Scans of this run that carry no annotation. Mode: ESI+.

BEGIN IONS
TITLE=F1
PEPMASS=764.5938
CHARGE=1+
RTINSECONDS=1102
184.1263 54
577.5458 33
579.6747 105
623.5013 999
706.4548 344
734.9505 49
746.5500 85
END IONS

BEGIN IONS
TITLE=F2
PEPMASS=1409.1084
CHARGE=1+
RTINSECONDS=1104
703.6190 586
705.9200 70
706.6144 704
720.5344 84
889.5605 999
END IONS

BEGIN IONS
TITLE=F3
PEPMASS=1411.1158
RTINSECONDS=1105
703.5580 436
704.5684 656
705.6379 413
706.6002 453
707.5978 736
708.6202 442
720.6489 51
721.5675 84
722.6521 46
810.6409 40
889.0590 138
889.7853 679
890.6848 999
891.6472 901
END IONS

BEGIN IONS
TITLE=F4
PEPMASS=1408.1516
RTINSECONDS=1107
686.6880 35
703.5230 665
704.6320 999
705.7471 559
717.6627 32
718.5594 68
885.9282 51
886.8208 403
887.6973 676
888.7318 644
END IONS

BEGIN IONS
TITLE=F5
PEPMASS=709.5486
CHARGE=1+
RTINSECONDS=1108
184.0742 999
185.0778 419
186.0786 360
187.0817 48
650.5066 36
END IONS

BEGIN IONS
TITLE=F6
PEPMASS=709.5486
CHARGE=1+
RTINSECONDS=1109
184.0580 999
185.0381 427
186.0487 381
187.1155 32
650.5623 191
END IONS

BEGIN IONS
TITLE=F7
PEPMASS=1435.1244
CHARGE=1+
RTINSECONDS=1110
702.9283 64
703.5891 496
731.9093 63
732.5413 744
746.5413 106
915.5284 999
END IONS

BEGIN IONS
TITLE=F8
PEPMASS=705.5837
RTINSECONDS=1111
184.0740 999
185.0776 308
186.0784 127
END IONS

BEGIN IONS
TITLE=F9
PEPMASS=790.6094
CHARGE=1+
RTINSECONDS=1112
184.0643 644
262.2179 128
524.5385 76
591.5065 101
603.5806 42
604.8306 118
605.6006 591
610.6674 179
628.6182 95
649.5195 965
731.6390 82
732.6123 999
773.3745 32
END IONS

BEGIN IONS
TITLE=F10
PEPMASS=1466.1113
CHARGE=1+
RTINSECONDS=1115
731.9506 52
732.6364 593
733.6033 999
734.5763 524
746.6077 108
747.6287 133
748.6152 67
915.6473 34
916.7056 54
917.6434 41
1407.1257 51
END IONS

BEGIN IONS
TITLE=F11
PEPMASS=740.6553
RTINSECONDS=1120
184.0572 999
185.0751 306
186.0371 127
599.6207 78
721.8428 44
722.8074 161
END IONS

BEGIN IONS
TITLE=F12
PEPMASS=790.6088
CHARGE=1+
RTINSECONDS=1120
184.0849 560
524.4275 65
605.6740 161
649.6945 150
731.6383 72
732.6305 999
END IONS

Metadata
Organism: Homo sapiens
Instrument: LTQ Orbitrap Velos
Time: 48 h
Material: cells
Treatment: viral protein S plasmid
Strain: HEK293T
Dataset: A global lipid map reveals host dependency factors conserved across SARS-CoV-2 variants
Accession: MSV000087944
